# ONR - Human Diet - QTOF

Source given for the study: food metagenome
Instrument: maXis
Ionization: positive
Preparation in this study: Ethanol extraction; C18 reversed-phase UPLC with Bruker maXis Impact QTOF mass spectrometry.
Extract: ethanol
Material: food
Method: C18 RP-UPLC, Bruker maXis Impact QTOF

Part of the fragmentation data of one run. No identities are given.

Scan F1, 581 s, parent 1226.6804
599.5043 999
600.5063 429
818.5328 214
220.0387 180
819.5386 154
601.5047 86
808.5875 74
466.1349 58
184.0722 55
142.0285 54
1064.6226 48
848.5457 47
740.5156 45
188.0941 44

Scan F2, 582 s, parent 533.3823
533.3804 999
195.0982 131
282.2833 56
339.2908 52
531.4092 45
121.1007 44
531.4767 34

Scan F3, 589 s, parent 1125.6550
1125.6539 999
845.4200 23
846.4196 12
184.0759 11
808.5752 9
599.5024 6
617.5181 6

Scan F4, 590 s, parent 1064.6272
599.5031 999
600.5063 393
220.0368 144
818.5336 141
601.5110 87
819.5359 82
466.1326 75
1064.6270 59
250.0467 42
152.0708 41
1028.6060 40
866.5543 37
448.1209 32
848.5434 31
268.0569 30
263.2360 30
1046.6173 29
430.1102 29
602.5134 22
849.5486 20

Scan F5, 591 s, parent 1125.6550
1125.6519 999
808.5825 80
782.5685 43

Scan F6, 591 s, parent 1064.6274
599.5040 999
600.5071 396
818.5315 162
220.0376 143
601.5126 83
819.5349 77
466.1315 54
250.0476 43
1064.6228 43
1046.6144 31
263.2383 31
448.1208 27
848.5437 25
152.0708 24
820.5391 22
1028.6003 20

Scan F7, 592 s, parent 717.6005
717.5987 999
184.0730 650
489.3927 146
282.2809 141
262.2529 113
308.2945 112
517.4241 105
495.4486 102
467.4099 93
577.5100 78
575.4997 68
339.2878 65
306.2759 64
576.5067 63
621.4808 57
496.4443 44
490.3947 43
147.1200 39
309.2997 37
578.5281 37
468.4120 36
516.4846 36
440.3722 35
340.2906 34
185.0751 31
183.1742 31
439.3807 31
337.2753 29

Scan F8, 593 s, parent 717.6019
262.2533 999
717.5995 804
184.0734 560
516.4773 249
263.2556 239
534.4855 186
495.4441 122
517.4868 112
306.2798 101
282.2766 88
280.2653 85
308.2961 84
518.4924 84
467.4132 78
250.2515 76
517.4203 74
696.5331 71
575.5013 68
535.4836 65
504.4744 58
577.5129 52
272.2590 52
697.5412 51
233.2245 49
121.1000 48
489.3974 47
119.0852 46
245.2267 46

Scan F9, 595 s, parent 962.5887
962.5889 999
681.3469 80
683.3633 62
682.3462 32
684.3615 21
799.5315 18
800.5356 13

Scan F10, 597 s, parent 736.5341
736.5327 999
184.0731 377
304.2646 20
734.5788 17
306.2838 13
185.0774 13
186.0768 9
86.0966 8

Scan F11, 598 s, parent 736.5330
736.5334 999
184.0733 126
734.5691 10
185.0774 8
482.3080 7

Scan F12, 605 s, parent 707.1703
707.1683 999
357.0696 76
355.0702 67
223.0648 50
356.0722 45
358.0699 29
343.0136 27
301.0626 25
224.0662 23
361.0294 23
281.0527 22
373.0979 21
225.0579 21
359.0296 21
360.0349 21
299.0639 20
285.0107 20
283.0490 20
431.0869 19
341.0210 18
287.0098 18
430.0899 17
300.0653 15
371.1014 13
432.0897 13
268.0001 11
374.1005 11
226.0604 10

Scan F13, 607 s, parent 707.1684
707.1674 999
357.0702 90
355.0700 65
184.0762 58
356.0727 42
223.0617 41
225.0432 38
361.0301 37
281.0507 37
73.0475 28
359.0274 27
301.0576 26
431.0862 25
283.0464 24
371.0963 24
705.5212 24
299.0615 23
267.0003 22
429.0959 22
268.9985 22
373.1030 20
358.0699 20
282.0514 19
285.0078 18
372.1129 18
374.0916 15
430.0913 14
287.0034 14

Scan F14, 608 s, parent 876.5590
573.4886 999
574.4910 410
575.4927 111
188.0926 71
220.0384 69
304.0795 49
792.5110 43
286.0676 32
840.5347 25
793.5165 24
261.2223 23
876.5609 23
109.1020 21

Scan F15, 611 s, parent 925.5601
326.0617 999
290.0404 394
925.5591 180
206.0196 174
621.4828 137
308.0494 136
719.4617 128
327.0664 104
599.5052 71
164.0088 64
228.0856 63
184.0754 57
888.5481 54
622.4888 53
762.5148 49
720.4732 44
906.5452 38
242.0191 34
600.5072 32
291.0421 29
804.5185 26
328.0692 20
889.5400 20

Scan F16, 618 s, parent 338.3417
135.1189 999
97.1020 913
83.0858 870
121.0996 866
100.0758 694
111.0822 597
102.0917 528
85.1017 518
93.0702 510
338.3466 507
109.0992 399
149.1309 374
303.3061 374
296.3317 349
95.0862 323
321.3109 320
151.1514 284

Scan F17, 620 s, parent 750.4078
709.3820 999
710.3835 491
711.3826 461
184.0733 297
712.3794 182
577.5179 78
185.0760 65
713.3885 53
313.2742 35
606.5591 35
578.5232 31
495.4342 29
747.5919 29
709.3118 27
339.2904 26
605.5452 24
186.0796 23
597.4858 22
693.3513 22

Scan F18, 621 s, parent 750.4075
709.3802 999
711.3818 485
710.3828 444
184.0733 330
712.3866 202
577.5176 109
185.0789 67
186.0780 39
713.3933 36
313.2737 33
606.5522 23
693.3431 23
695.3474 22
339.2946 21

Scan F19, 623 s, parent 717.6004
184.0730 999
717.6005 884
308.2965 228
185.0792 88
479.3747 77
495.4436 74
282.2794 72
306.2811 67
439.3778 66
467.4079 63
480.3810 61
339.2923 61
517.4209 60
575.4993 59
599.5079 44
490.3982 41
309.2974 35
313.2769 34
496.4456 32
109.1027 30
518.4247 30
461.3567 30
715.4831 27
211.2064 27
300.2887 27
184.0439 25
120.9651 25
577.5261 25

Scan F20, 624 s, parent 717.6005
184.0725 999
717.6002 847
308.2951 131
495.4417 126
489.3893 89
95.0850 86
309.2968 78
282.2793 75
185.0772 73
339.2916 72
467.4091 72
313.2773 68
517.4268 64
479.3774 47
621.4813 39
599.5085 39
623.4991 35
97.1027 33
306.2843 31
556.5311 31
439.3782 30
577.5131 30
304.2666 30
183.1732 28
86.0963 28
125.0005 27

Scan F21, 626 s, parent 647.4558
647.4591 999
479.3697 380
441.2885 151
347.1777 103
645.4591 88
291.1113 79
480.3743 78
189.1683 65
442.2971 55
147.1193 50
385.2265 48
109.1029 37
386.2333 35
292.1208 32
348.1766 32
645.3615 32
404.2464 30
285.1358 29
293.2103 29

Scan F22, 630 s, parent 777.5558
184.0722 999
717.6027 391
337.2723 200
718.6072 166
80.9466 102
495.4406 95
758.5649 74
775.5982 71
338.2740 61
774.5612 58
335.2542 56
439.3759 55
597.4894 50
615.4969 47
86.0957 45
336.2584 45
339.2903 45
146.9848 43
616.5017 41
719.6125 40
186.0796 39
389.3044 39
723.4834 38
185.0776 36
775.5518 36

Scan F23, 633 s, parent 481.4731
226.2180 999
282.2811 976
227.2201 258
283.2849 248
299.3076 237
281.2929 207
225.2338 197
243.2427 134
310.3108 115
198.1861 105
254.2489 56
228.2296 55
123.0412 52
311.3159 49
309.3223 48
481.4705 47
311.1464 46
235.1279 43
295.1533 42
255.2277 41
197.2045 37
479.3160 36
199.1862 34

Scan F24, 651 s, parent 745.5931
184.0733 999
601.5095 461
600.5056 136
602.5127 98
599.5054 61
185.0759 57
603.5268 37
743.6142 34
263.2352 28
109.1002 23
306.2829 23
745.5918 23
307.2804 22

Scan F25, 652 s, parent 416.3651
151.0752 999
416.3647 253
150.0682 176
191.1068 176
152.0802 120
177.0918 74
122.0724 33
123.0799 33
164.0817 29
192.1098 26
205.1213 21
163.0759 21

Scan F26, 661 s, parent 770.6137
262.2541 999
572.5393 282
263.2597 261
590.5474 202
280.2649 172
184.0739 167
328.3252 143
560.5366 115
195.0042 110
752.5991 89
574.5566 71
573.5408 66
234.2397 49
753.6015 46
250.2513 43
245.2221 38
768.5978 37

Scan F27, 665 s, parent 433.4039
433.4030 999
111.0444 195
167.0671 77
85.1021 75
124.0525 48
151.0764 45
95.0838 42
175.0747 42
112.0463 42
149.0594 39
132.9924 38
108.0839 34
179.0074 33
165.0558 33

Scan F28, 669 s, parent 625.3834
622.0289 999
623.0320 263
540.0066 119
477.9896 44
558.0168 39
393.9708 29
475.9951 25
541.0095 23
455.9884 22

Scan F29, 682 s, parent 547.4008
305.1381 999
193.0128 421
545.4043 168
306.1392 126
323.1460 70
494.0095 64
184.0721 45
211.0223 41
307.1411 35
115.9638 34
298.3526 33
544.3817 32
225.1086 31
181.0831 28

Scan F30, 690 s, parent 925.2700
355.0702 999
429.0877 411
371.1013 405
356.0695 330
359.0305 213
357.0683 210
281.0512 197
299.0625 196
341.0193 192
430.0903 162
445.1200 142
223.0637 141
372.1040 119
360.0315 99
285.0096 96
431.0876 88
373.0971 77
149.0448 72
267.0007 72
224.0647 68
361.0269 59
282.0541 58
415.0381 57
300.0690 54
342.0280 52
225.0517 49
297.0815 48
358.0712 46

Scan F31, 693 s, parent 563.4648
209.1182 999
237.1122 678
210.1200 157
310.3122 105
153.0545 95
282.2801 95
561.4020 68
181.0484 53
191.1107 48
238.1123 48
293.1716 45
560.5156 45
299.3029 43
294.1768 41
163.0388 32
195.0017 29
219.1011 29
561.3210 29
255.1177 29
284.2975 29
154.0595 27

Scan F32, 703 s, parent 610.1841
355.0709 999
221.0850 450
356.0712 441
281.0516 331
285.0118 222
239.0942 213
267.0007 212
149.0448 207
147.0664 197
299.0624 196
357.0679 191
400.9847 119
415.0347 117
401.9835 103
73.0477 102
282.0524 88
418.9934 86
419.9972 77
287.0074 76
358.0675 76
286.0119 73
300.0582 60
402.9838 58
326.9622 54
268.9984 53
240.0957 53
222.0852 51
223.0848 51

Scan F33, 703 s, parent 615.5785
615.5795 999
357.0684 90
301.0602 88
613.5485 80
285.0106 66
268.9968 58
355.0714 53
123.0431 44
149.0428 42
217.1048 42
221.0865 38
613.3188 34
281.0550 33
223.0802 32
283.0539 32

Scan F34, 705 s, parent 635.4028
577.4433 999
578.4474 341
80.9481 215
633.4067 95
383.3152 89
633.4616 75
377.2641 68
312.3069 58
579.4510 54

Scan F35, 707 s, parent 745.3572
577.4444 999
578.4470 375
184.0738 338
355.2846 167
377.2660 85
709.3866 70
439.3779 69
461.3595 63
579.4510 61
356.2835 39
195.0018 31
383.3167 24
411.3548 22
601.5167 22

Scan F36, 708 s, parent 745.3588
577.4424 999
184.0741 712
578.4484 362
439.3780 110
377.2675 97
355.2831 79
743.4637 65
709.3805 61
461.3648 55
579.4500 55
440.3817 52
183.1711 40

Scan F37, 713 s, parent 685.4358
685.4355 999

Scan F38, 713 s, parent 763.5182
101.0716 999
664.3184 135
184.0737 121
707.5071 107
164.0084 87
599.5029 73
184.8874 66
621.5164 63
102.1302 61

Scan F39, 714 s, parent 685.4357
685.4353 999

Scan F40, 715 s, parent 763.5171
101.0714 999
184.0730 250
146.9846 101
707.5064 95
621.4771 91
164.0129 50
184.8869 47

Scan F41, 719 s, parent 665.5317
665.5316 999
495.2661 130
607.3931 68
551.3259 65
663.4298 52
552.3376 39
440.2028 31
311.2936 30
158.9654 27

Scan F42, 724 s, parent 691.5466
691.5490 999
688.1296 64
181.0830 38

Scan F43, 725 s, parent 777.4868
641.5110 999
642.5124 385
184.0732 343
643.5208 80
86.0973 37

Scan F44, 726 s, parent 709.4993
641.5114 999
642.5151 456
643.5177 112
706.4893 29
117.9589 29
242.9343 27
644.5323 27
295.1456 26
707.1738 22
707.3688 21
707.4448 21

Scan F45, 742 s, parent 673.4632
605.4757 999
606.4838 672
383.3148 236
607.4811 174
405.2971 119
406.3014 109
439.3824 81
461.3644 73
183.1725 70
127.1188 66
384.3247 56
440.3799 50
173.0808 43
109.1020 40
279.1173 38
671.3528 38

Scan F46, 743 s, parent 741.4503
605.4734 999
606.4791 512
383.3195 127
405.3004 122
607.4892 97
184.0707 91
439.3787 89
599.5092 51
739.4349 49
461.3604 39
608.4888 30

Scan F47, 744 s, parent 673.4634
605.4753 999
606.4803 435
383.3175 158
405.2991 140
439.3817 112
461.3597 60
607.4734 56
384.3219 52
209.0760 47
670.4147 33

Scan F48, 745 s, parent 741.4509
605.4765 999
606.4793 415
607.4803 127
184.0742 109
383.3174 95
461.3640 82
439.3790 66
739.4249 64
405.2940 61
406.3027 43
608.4775 36
156.9910 30

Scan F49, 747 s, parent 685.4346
685.4366 999
605.4781 68
683.4169 44

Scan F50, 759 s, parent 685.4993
617.5112 999
618.5167 324
619.5169 95
90.9774 58
123.0426 22

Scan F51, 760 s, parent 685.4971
617.5124 999
618.5163 318
619.5209 109
90.9766 34
